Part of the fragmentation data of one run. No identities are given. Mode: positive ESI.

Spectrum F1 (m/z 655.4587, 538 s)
373.2106(3)
370.2125(10)
369.2075(36)
368.2034(4)
367.2105(4)
357.1949(4)
356.2003(18)
355.1942(92)
354.1926(10)
353.1910(6)
339.1870(7)
338.1842(24)
337.1810(100)
336.1773(20)
335.1837(7)
238.0600(4)
215.0585(3)
199.0288(3)
198.9981(3)
184.9893(3)
179.0159(3)
175.0098(3)
170.0049(3)
169.0305(4)
167.0142(3)
166.0103(4)
165.9732(3)
165.0335(4)
164.9974(5)
155.0153(4)
153.0007(7)
151.0224(4)
150.9872(3)
148.9774(3)
146.9928(6)
144.9981(3)

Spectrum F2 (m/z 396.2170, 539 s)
369.2049(34)
367.1909(14)
357.2000(7)
356.1889(13)
355.1951(75)
354.2265(7)
354.1877(15)
353.1818(33)
352.1751(8)
338.1863(13)
337.1813(97)
336.1702(24)
335.1656(100)
333.1537(29)
285.1304(10)
283.1077(10)
260.0869(8)
259.0601(11)
257.0843(11)
251.0744(8)
241.0528(10)
239.0709(10)
223.0409(7)
219.0839(7)
217.0550(7)
215.0373(7)
203.0237(7)
193.0677(6)
189.0050(7)
179.0512(8)
170.9959(8)
170.0071(11)
165.0352(8)
152.9984(8)
152.9684(9)
150.9835(7)

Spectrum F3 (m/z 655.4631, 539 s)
370.2105(9)
369.2782(3)
369.2049(28)
368.2069(7)
367.2120(7)
357.1960(5)
356.1975(24)
355.2814(4)
355.1919(100)
354.1913(8)
353.2179(5)
353.1928(5)
339.1809(5)
338.1834(22)
337.1821(82)
336.1740(20)
335.1806(10)
266.0865(4)
252.0782(6)
240.0559(4)
238.0676(4)
197.0203(3)
185.0022(4)
179.0224(4)
177.0154(3)
176.0038(3)
175.0051(4)
167.0164(9)
165.0340(3)
165.0011(6)
162.0145(3)
155.0165(6)
153.0012(5)
151.9957(4)
151.0207(6)
146.9926(4)

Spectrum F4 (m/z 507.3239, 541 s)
499.0760(52)
381.0406(47)
367.1193(54)
352.1814(47)
328.9105(62)
324.1713(51)
321.0562(88)
307.8985(49)
295.0562(47)
287.1640(58)
283.0334(60)
275.8661(76)
272.8892(47)
259.1120(55)
254.2428(100)
240.9176(51)
237.2154(91)
237.0598(46)
232.9149(71)
228.8971(61)
228.2423(52)
219.2163(65)
208.9688(83)
185.8386(47)
182.1014(82)
179.9558(56)
175.0615(61)
173.0219(51)
168.8850(49)
167.0467(49)
164.9604(62)
163.9968(61)
159.8956(53)
155.0999(61)
152.0672(64)
149.0207(62)

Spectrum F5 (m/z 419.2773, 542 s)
419.2788(100)
417.2852(6)
414.9698(4)
393.2601(4)
355.1898(7)
354.2275(4)
348.1893(5)
337.3785(4)
335.1655(6)
319.3060(5)
316.9133(5)
309.1527(5)
306.1661(5)
304.1776(5)
297.8226(4)
292.9519(4)
273.1273(4)
268.8681(4)
267.7808(5)
256.9566(4)
249.0723(5)
242.9104(4)
241.1277(4)
227.8810(4)
219.9876(4)
203.8705(4)
200.0420(5)
187.9871(4)
187.8944(4)
187.0190(6)
181.0547(4)
176.0247(7)
165.0234(13)
158.0100(4)
151.1213(6)
145.0678(4)

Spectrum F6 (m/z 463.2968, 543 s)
463.3029(100)
430.8887(4)
377.1855(5)
355.9058(4)
345.1575(4)
344.1814(4)
332.8976(4)
331.8037(4)
330.0438(5)
328.0247(5)
326.8829(5)
326.1926(5)
302.8196(4)
299.0608(4)
297.1620(4)
281.1229(4)
268.9897(4)
258.8329(4)
248.0441(4)
247.8320(5)
246.8555(5)
234.0564(5)
233.0642(5)
208.8815(4)
198.9887(4)
194.9097(4)
190.9686(4)
186.0943(4)
185.8499(4)
179.8959(4)
172.8575(5)
162.8762(4)
158.8656(4)
156.0783(4)
151.9912(4)
145.9959(4)

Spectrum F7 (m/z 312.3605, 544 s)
312.3627(100)
273.0560(8)
272.2354(4)
250.8334(5)
246.8949(5)
238.8982(5)
231.0158(4)
225.0516(6)
222.9184(5)
216.8770(4)
215.8096(4)
214.0841(4)
209.8882(5)
209.1119(4)
203.0580(5)
202.9048(5)
192.8768(4)
190.8734(5)
186.9015(4)
183.9828(4)
182.0220(4)
177.0077(4)
174.9962(8)
174.8663(4)
172.0582(5)
171.1053(6)
168.0230(5)
161.0973(11)
160.9621(4)
153.1262(4)
152.9961(5)
149.1359(5)
149.0284(6)
147.0140(4)
145.9969(5)
145.0864(5)

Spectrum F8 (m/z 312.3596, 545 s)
312.3623(100)
272.8032(6)
271.2899(4)
262.8866(6)
251.9269(5)
251.8629(4)
251.8091(6)
245.8873(5)
237.1219(6)
234.9626(5)
229.9221(5)
225.0503(4)
222.8772(7)
221.8754(4)
221.0314(4)
215.0886(6)
213.8636(8)
213.1227(5)
210.0862(5)
204.8588(6)
197.9125(5)
197.0084(11)
194.9677(5)
177.9503(5)
177.0619(6)
176.0195(6)
173.9151(5)
169.8727(4)
165.0354(4)
164.9953(5)
164.9654(6)
163.9461(5)
161.0958(10)
161.0246(4)
158.9663(4)
154.1120(7)

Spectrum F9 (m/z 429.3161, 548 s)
429.3133(100)
390.0707(7)
388.0774(7)
371.2288(4)
371.1836(4)
370.2065(5)
370.1422(4)
343.2205(4)
338.9169(4)
315.0768(5)
312.2995(12)
311.2926(51)
310.3050(5)
302.1352(4)
301.1008(4)
290.0694(5)
287.1932(4)
273.8353(5)
245.1924(4)
238.0964(4)
233.0836(6)
228.0847(4)
221.0378(4)
219.2209(4)
204.1435(7)
201.0529(5)
198.8988(4)
191.9741(4)
176.0752(6)
172.8742(4)
171.0120(4)
168.0772(4)
167.0679(5)
159.0780(4)
157.0000(4)
154.0581(5)

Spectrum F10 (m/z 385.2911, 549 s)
385.2967(100)
372.8712(10)
364.1852(10)
358.2802(10)
354.8549(14)
344.1831(14)
331.2029(12)
324.3139(10)
323.7195(9)
322.3267(10)
314.8046(14)
310.7988(14)
306.7365(13)
303.8215(9)
296.1551(10)
294.3167(60)
292.1676(15)
288.1942(15)
287.8240(9)
281.1317(9)
280.0321(13)
268.8040(12)
268.1302(15)
248.1160(12)
220.0128(10)
218.8638(12)
201.9340(9)
192.8777(17)
185.0226(12)
184.0419(11)
179.8994(12)
164.8830(14)
160.9945(9)
158.9981(13)
147.9919(11)
145.0683(10)

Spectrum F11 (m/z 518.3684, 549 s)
431.1578(49)
373.2603(57)
353.1727(56)
332.8770(52)
285.0343(54)
268.9149(48)
232.9223(72)
223.0627(100)
222.8990(70)
206.0003(91)
149.0282(63)
147.0650(67)

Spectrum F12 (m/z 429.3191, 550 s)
429.3198(100)
427.2508(2)
386.1668(3)
371.2021(2)
371.1819(2)
368.1636(2)
353.1691(3)
352.1708(2)
351.1678(2)
342.3249(1)
335.1769(2)
328.1327(2)
319.8242(2)
317.8073(2)
312.2961(4)
311.2970(15)
301.8986(2)
289.1025(2)
281.1408(2)
277.0630(2)
275.9473(2)
272.9369(2)
257.1137(1)
252.9491(2)
250.0671(2)
224.0835(2)
222.0127(2)
212.0288(2)
201.0385(1)
192.9045(2)
189.8410(2)
181.1821(2)
177.0568(2)
153.0975(2)
152.9377(2)
151.0796(2)

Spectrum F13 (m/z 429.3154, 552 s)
429.3176(100)
425.8524(3)
369.1665(4)
368.1396(3)
362.7436(3)
352.2216(3)
318.0133(3)
312.3011(9)
311.3636(3)
311.3436(3)
311.2879(22)
308.1784(3)
308.1348(3)
305.7832(3)
301.0638(4)
297.0060(4)
290.7825(3)
264.1440(3)
264.0345(3)
262.8818(7)
256.3224(4)
230.0584(3)
228.2347(4)
214.1200(3)
207.0596(3)
204.1404(5)
203.1468(3)
202.8859(3)
189.1687(5)
176.8911(3)
167.0502(4)
162.1361(3)
160.9671(3)
160.0009(4)
150.9568(3)
146.1187(3)

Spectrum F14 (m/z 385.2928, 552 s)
374.2634(65)
362.7411(47)
361.8654(40)
348.1520(42)
344.1500(100)
326.1849(94)
311.8166(65)
308.7655(42)
307.2369(46)
296.1723(43)
280.0911(51)
270.8788(59)
257.9152(55)
257.8345(40)
253.8854(40)
251.0427(47)
249.9371(81)
246.8515(43)
243.9711(48)
238.8262(59)
233.8048(56)
219.1869(54)
218.0578(52)
215.9621(61)
207.8204(60)
202.9387(47)
201.0551(41)
189.8886(43)
188.9747(41)
173.9783(45)
172.0750(64)
170.0014(45)
169.0038(57)
164.8961(42)
159.0232(49)
156.0834(52)

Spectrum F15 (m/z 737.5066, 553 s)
737.5142(100)
705.2682(8)
630.5851(10)
590.0074(9)
569.8181(9)
543.0924(11)
538.1458(8)
536.8446(10)
518.3707(8)
517.0316(12)
503.1993(10)
463.3713(8)
429.7807(8)
375.6635(11)
372.8904(9)
370.2461(9)
362.8821(10)
351.0609(9)
350.0252(10)
339.1265(8)
333.0852(8)
330.8243(8)
323.8694(8)
314.1683(8)
304.9174(8)
290.7325(8)
283.7322(8)
271.7602(9)
265.0646(10)
254.1741(9)
215.0046(10)
205.8495(11)
180.0164(10)
179.8695(8)
172.8678(9)
170.1567(8)

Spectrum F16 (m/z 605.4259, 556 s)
605.4260(100)
542.3975(1)
526.5795(1)
516.0020(1)
497.7784(1)
495.3571(1)
486.9315(1)
474.9288(1)
458.5595(1)
456.5567(2)
456.0959(1)
450.2323(1)
448.8533(1)
444.9821(1)
421.2187(1)
421.0244(1)
415.0900(1)
377.8719(1)
366.2161(1)
352.8022(1)
337.2375(2)
318.7954(1)
291.1070(1)
284.9056(1)
269.0460(1)
268.8317(1)
262.2458(1)
210.8895(1)
210.0885(1)
207.0980(2)
188.9880(1)
185.0240(1)
177.1404(1)
165.1005(1)
161.1347(1)
156.0007(1)

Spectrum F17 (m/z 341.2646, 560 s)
341.2621(100)
329.7954(8)
310.3038(8)
307.7784(15)
298.2734(32)
294.7743(7)
288.8313(9)
280.2646(21)
275.8055(7)
271.1541(11)
257.9259(9)
254.1407(8)
244.7836(8)
243.8944(8)
241.8660(9)
240.2237(9)
237.8596(7)
236.1348(8)
227.9023(7)
208.8861(7)
205.0125(12)
202.8763(10)
196.9657(7)
183.0260(11)
182.1727(8)
177.8821(8)
175.0071(11)
162.8849(7)
162.0908(11)
160.9892(7)
159.0096(8)
155.0071(10)
153.0785(9)
153.0134(10)
149.9760(8)
149.0215(8)

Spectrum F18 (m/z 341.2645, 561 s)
341.2648(100)
325.8265(10)
300.8194(10)
299.3116(8)
288.8319(11)
281.2647(10)
280.2571(11)
268.9467(11)
250.9645(8)
249.1032(12)
240.2432(14)
239.8622(10)
223.0400(8)
220.8427(9)
220.0148(16)
216.7982(11)
210.8804(9)
204.0126(10)
196.9925(11)
182.8702(10)
181.9945(16)
179.9290(10)
178.0821(10)
177.9750(8)
177.1676(10)
177.0156(10)
168.0243(8)
167.9551(11)
164.9863(11)
163.8830(10)
162.8368(12)
156.8671(9)
156.1749(13)
154.1279(16)
151.9297(9)
150.1378(9)

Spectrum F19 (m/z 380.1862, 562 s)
367.2142(8)
366.2075(20)
365.3181(8)
364.3190(7)
363.3153(44)
357.1802(8)
354.1957(11)
353.1960(34)
352.1949(100)
351.1914(13)
350.2297(8)
350.1923(25)
347.1211(7)
338.1970(7)
336.2500(7)
336.2143(13)
335.1860(13)
334.2409(8)
334.1825(56)
334.1420(8)
333.1899(10)
332.1814(10)
326.0610(7)
300.1050(7)
223.0878(7)
200.0370(11)
195.1195(21)
188.0268(14)
186.0192(8)
181.0400(10)
175.0210(13)
173.0054(7)
167.0158(9)
155.0130(9)
150.9790(8)
145.9909(19)

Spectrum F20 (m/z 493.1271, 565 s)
445.2916(31)
413.8109(29)
395.0604(98)
341.0226(43)
339.9871(33)
339.0078(44)
338.9811(37)
336.9843(32)
321.3359(27)
317.8385(36)
314.0837(26)
307.3742(39)
302.2785(25)
296.9446(26)
292.9837(44)
284.9300(63)
282.9317(100)
279.0096(29)
271.9652(34)
257.0583(44)
249.9783(28)
240.9102(33)
236.9354(27)
222.9129(25)
221.0971(43)
220.9122(37)
218.9089(64)
210.9123(27)
202.9653(34)
188.1047(27)
182.9764(37)
175.0141(28)
165.9762(25)
155.9731(34)
149.9654(29)
147.9739(33)

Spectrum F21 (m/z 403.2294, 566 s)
401.3322(2)
394.1743(1)
323.0176(1)
305.8429(2)
284.2668(3)
283.2613(4)
279.9042(2)
272.8894(2)
268.8278(2)
254.8276(2)
243.0291(2)
242.8735(2)
237.8497(1)
220.1066(2)
217.1117(2)
217.0311(3)
213.0862(2)
213.0010(2)
210.0316(2)
209.0437(2)
203.9082(2)
196.9729(2)
196.9278(2)
189.0352(4)
186.0825(9)
185.0820(100)
184.8725(1)
175.0288(2)
171.0274(6)
170.0137(1)
161.9885(2)
161.0481(4)
158.0154(2)
157.0154(38)
148.0428(1)
147.0302(7)

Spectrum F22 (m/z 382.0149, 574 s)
352.2085(7)
334.1743(7)
298.8035(7)
277.8285(7)
273.1039(7)
264.9665(8)
250.8584(7)
246.0061(7)
230.9214(11)
229.0240(7)
229.0005(7)
221.0530(7)
219.0202(7)
215.9952(6)
210.9557(9)
204.0889(10)
203.0199(8)
196.9461(22)
195.9393(16)
186.0100(10)
181.9400(7)
180.9342(59)
180.0415(7)
179.9421(11)
178.9784(7)
178.9379(100)
174.9849(7)
172.1150(20)
172.0114(10)
170.0988(7)
168.0065(6)
164.9738(9)
162.9598(12)
153.9918(10)
146.9444(14)
144.9515(31)

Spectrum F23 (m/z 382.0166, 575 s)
382.0154(12)
324.3339(11)
318.0639(10)
261.9052(7)
257.0339(9)
248.0426(9)
247.0415(11)
237.0592(12)
229.0265(16)
221.0140(15)
219.0253(13)
212.9598(12)
212.9021(8)
210.9632(24)
207.0015(13)
205.0022(8)
203.9941(7)
199.0211(8)
198.9762(8)
198.9378(14)
196.9446(33)
196.0247(8)
195.9355(12)
195.0559(10)
183.0360(9)
180.9374(43)
179.9431(10)
178.9372(100)
177.9819(9)
172.1178(26)
164.9752(10)
155.0397(11)
151.0060(8)
146.9462(12)
145.9520(7)
144.9502(65)

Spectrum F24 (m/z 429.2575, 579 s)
427.3169(44)
384.1753(40)
370.1559(49)
366.7966(38)
366.2000(38)
353.7540(41)
350.2045(49)
346.7857(42)
339.3306(41)
328.1480(40)
320.8429(43)
317.1383(92)
311.3714(43)
311.2843(72)
309.2996(39)
301.1316(90)
288.7257(41)
276.8895(44)
271.8270(37)
265.2719(44)
246.0444(40)
207.8141(42)
195.0633(51)
190.0832(48)
189.0112(43)
185.1126(100)
184.0046(43)
181.0537(63)
178.8529(38)
173.0170(37)
172.9835(37)
172.8622(41)
171.0282(57)
165.0317(40)
154.9644(48)
151.9393(73)

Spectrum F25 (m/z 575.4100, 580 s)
575.4086(100)
573.3669(10)
573.2816(9)
546.8490(8)
512.3055(8)
488.1900(7)
469.7947(8)
460.2926(8)
457.9959(10)
453.4134(7)
422.4331(7)
401.3117(7)
396.2280(7)
393.9585(7)
382.7260(7)
381.3641(10)
375.8553(8)
346.7718(6)
328.1079(6)
319.1245(6)
306.7793(7)
298.7160(7)
287.8540(9)
280.8168(8)
271.7981(8)
235.0175(8)
234.8714(6)
233.1872(7)
217.0830(7)
193.0670(7)
177.1143(6)
172.9924(6)
171.0042(8)
165.1005(7)
165.0562(7)
155.0077(7)

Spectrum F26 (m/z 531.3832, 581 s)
531.3822(100)
529.4081(10)
494.1711(10)
488.5391(7)
436.4243(7)
424.7492(7)
414.9211(8)
378.3019(12)
363.0245(11)
356.8446(7)
346.0575(9)
337.2299(7)
335.2195(8)
333.1639(9)
332.1512(8)
331.4006(8)
286.9709(7)
280.8226(11)
265.9528(10)
265.0847(8)
261.0409(7)
243.1721(8)
239.0228(8)
234.8526(9)
219.1929(12)
209.1187(13)
195.9827(7)
190.0439(9)
187.9428(7)
184.1307(8)
184.0716(8)
178.1633(7)
177.0171(9)
165.1020(7)
163.1102(9)
149.9393(8)

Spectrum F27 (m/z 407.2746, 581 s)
405.2579(24)
368.1978(5)
355.9161(4)
335.1809(5)
330.1258(5)
324.2101(5)
319.8416(4)
314.7836(6)
299.2139(5)
283.1123(5)
275.1179(5)
253.9377(6)
253.0693(6)
247.9331(6)
239.0822(4)
229.1918(5)
213.0730(4)
209.9017(4)
202.9115(6)
197.0251(6)
196.1301(7)
196.1040(5)
195.0771(4)
187.0249(4)
185.0250(4)
182.9621(5)
173.8693(7)
173.0337(5)
169.0390(9)
168.0350(13)
167.0354(7)
163.0414(5)
157.1105(5)
150.0248(5)
149.0251(100)
148.9454(4)

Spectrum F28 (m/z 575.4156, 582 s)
575.4125(100)
573.3766(10)
551.1705(7)
499.8643(7)
474.4656(8)
446.5331(7)
442.8149(8)
432.9535(7)
429.2605(9)
421.9205(7)
398.8572(10)
392.9449(7)
372.9091(6)
359.0585(7)
334.1559(7)
332.1708(7)
331.9443(8)
325.9465(6)
324.7514(6)
318.2458(6)
314.1202(8)
277.2112(9)
257.9300(8)
257.0277(8)
213.0488(6)
211.0483(6)
198.8727(6)
191.0145(6)
181.8357(6)
181.0434(12)
176.8746(7)
172.9898(6)
159.0177(8)
153.9735(6)
145.9103(8)
144.8823(8)

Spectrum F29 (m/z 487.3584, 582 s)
487.3591(100)
467.8380(5)
410.0037(5)
398.8477(5)
377.4512(5)
354.8528(5)
330.1833(6)
327.9789(5)
319.1599(5)
319.0688(6)
306.0921(7)
299.8740(5)
296.7657(6)
288.9448(6)
285.8973(5)
279.7499(6)
269.8944(8)
247.0596(6)
241.8927(6)
240.0871(7)
230.1892(5)
223.1458(6)
220.0678(7)
215.1033(6)
212.1467(8)
209.8485(5)
207.0443(5)
204.8422(5)
200.0250(5)
198.8604(5)
181.0398(5)
173.8737(6)
162.9971(5)
158.9947(8)
154.0122(7)
148.9860(5)

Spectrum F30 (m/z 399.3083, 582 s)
399.3052(100)
397.7614(10)
363.1238(6)
354.2699(6)
354.1306(9)
352.3672(7)
346.7706(6)
343.2477(6)
337.0904(7)
333.8602(6)
311.3004(13)
301.1741(6)
296.9497(6)
264.9601(7)
262.8314(10)
237.9953(7)
219.9926(9)
217.1093(7)
208.9199(6)
206.0723(8)
202.8575(9)
201.8617(7)
193.0756(9)
189.1217(6)
186.0496(6)
176.0352(6)
176.0022(8)
173.0261(7)
172.0407(9)
170.9964(7)
165.8866(8)
163.0553(6)
157.0113(6)
156.0081(6)
150.9034(9)
147.1190(7)

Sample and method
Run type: medium control
Extract: acetonitrile
Method: Bruker compact qTOF, 90% methanol
Medium: 10% cheese curd agar
Data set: 20200311 Pseudomonas psychrophila sp JB418 MS2
Accession: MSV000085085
